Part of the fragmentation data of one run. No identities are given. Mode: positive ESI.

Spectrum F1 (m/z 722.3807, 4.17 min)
# Vs 60-100%
618.3248
# S 25-60%
619.3234 713.3615
# M 5-25%
86.0974 129.0995 216.0966 242.1480 243.0863 257.1183 260.1642 335.1003 359.1721 374.1961 376.1979 472.2104 487.2333 488.2082 600.2758 601.3008 620.3271 695.3429 714.3698 715.3920
# W 0-5%
187.1078 229.1512 344.1517 357.1760 368.1551

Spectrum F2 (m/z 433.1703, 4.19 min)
# Vs 60-100%
433.1707
# M 5-25%
111.0884 115.0543 129.0951 177.1029 182.0774 189.0711 199.1784 253.1669 257.1260 271.1704 300.0634 311.1230 418.1474 418.2984
# W 0-5%
130.0625 165.1113 196.0734 204.1149 279.1089 352.2231

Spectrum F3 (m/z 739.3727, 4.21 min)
# Vs 60-100%
618.3215
# S 25-60%
619.3273
# M 5-25%
216.0964 217.1308 242.1534 243.1085 243.1416 257.1223 260.1586 339.1598 344.1526 357.1659 359.1671 368.1495 374.1971 376.1863 385.1754 470.2018 472.2162 473.2209 487.2286 488.2202 600.2730 601.3026 602.2767 620.3247 714.3611 731.4103

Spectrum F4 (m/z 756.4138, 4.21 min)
# Vs 60-100%
201.1230
# S 25-60%
527.3187
# M 5-25%
147.0750 181.0923 185.1667 202.1243 207.1013 213.1582 215.1397 217.1358 226.1190 229.1579 298.1719 314.2228 316.1813 340.1574 355.2426 460.2200 524.3363 525.3369 526.3201 545.2999 711.4106 739.3818 739.4189 740.4122 752.4946 753.4909

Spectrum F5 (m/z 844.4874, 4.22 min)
# Vs 60-100%
260.1038 618.3228
# S 25-60%
129.1044 619.3268
# M 5-25%
110.0695 175.1204 177.0521 185.0903 201.1223 212.1394 215.1339 217.1294 226.1173 242.1491 243.1360 245.1239 325.1861 353.1815 359.1634 370.2056 373.1897 374.2055 377.1810 433.1719 487.2249 488.2310 620.3362 844.4836

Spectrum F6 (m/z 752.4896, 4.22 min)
# Vs 60-100%
298.1758
# S 25-60%
229.1522 316.1841 526.3221
# M 5-25%
86.0969 120.0826 183.1510 187.1426 199.1777 201.1238 211.1447 216.0941 227.1764 228.1654 243.1324 280.1648 299.1765 300.1860 324.2278 340.1534 383.2734 393.2494 463.1824 506.3303 524.3405 525.3357 527.3241 640.3022

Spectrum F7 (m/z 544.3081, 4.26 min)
# Vs 60-100%
263.1382
# M 5-25%
120.0821 187.1034 217.1322 245.1246 257.1234 264.1420 267.1402 364.1882 370.2000
# W 0-5%
101.0763 129.1025 131.0502 183.1471 184.1420 199.1816 214.1589 242.1477 325.1870 352.1955 353.1926 368.1629 376.2237 385.1779 437.2122 471.2583 488.2807 498.2561

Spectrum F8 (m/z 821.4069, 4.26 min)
# Vs 60-100%
618.3231
# S 25-60%
619.3268
# M 5-25%
120.0833 147.0458 183.1508 187.1111 242.1446 243.1096 244.1329 257.1217 260.1611 266.1609 374.1997 385.1855 435.2287 459.2347 479.2113 487.2287 507.2201 563.2812 570.3161 601.2924 620.3270 629.3168 635.2872 731.4177 732.4227 818.4302

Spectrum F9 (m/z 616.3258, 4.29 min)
# Vs 60-100%
354.1752 614.3281
# S 25-60%
226.1180 242.1511 243.1118 243.1341 260.1577 359.1709 487.2288 501.2454
# M 5-25%
217.1317 263.1366 339.1623 340.1505 357.1703 374.2019 376.1950 389.2190 473.2481 488.2281 502.2469 503.2949 584.2679 586.3337 587.3315 597.2995 601.2986 602.2996

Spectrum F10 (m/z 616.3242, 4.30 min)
# Vs 60-100%
354.1765 501.2438 614.3307
# S 25-60%
226.1188 242.1482 243.1331 359.1708 487.2303 586.3300 601.3023
# M 5-25%
217.1358 226.0796 227.1214 243.1093 245.1297 260.1584 339.1655 355.1799 357.1787 374.1995 376.1979 377.1994 389.2157 473.2514 488.2256 502.2489 556.2834 597.3014

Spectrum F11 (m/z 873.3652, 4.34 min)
# Vs 60-100%
433.1744 463.1836
# S 25-60%
464.1888
# M 5-25%
85.0319 109.0301 130.0661 159.0752 162.0497 178.0586 186.1101 192.0704 217.1280 231.1026 242.1879 245.1133 301.1031 376.1985 377.2262 434.1751 435.1834 447.1672 451.3007 462.2672 466.2385 480.2821 618.3231 670.4277 865.4599

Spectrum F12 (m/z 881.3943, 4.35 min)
# Vs 60-100%
177.0546 265.1544 441.1996
# S 25-60%
442.2063 618.3260
# M 5-25%
178.0557 266.1578 291.1353 359.1669 443.2110 463.1826 488.2242 619.3236
# W 0-5%
84.0478 183.1473 190.0511 213.0856 217.1300 243.1100 261.1554 263.1475 298.0751 360.1756 374.2028 463.2732 464.1697 615.3266 878.4664

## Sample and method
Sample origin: Mus musculus
Instrument: maXis 4G
Treatment: vehicle
Material: stomach
Extract: methanol-water (7:3)
Data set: Bile acids gavage experiment
Accession: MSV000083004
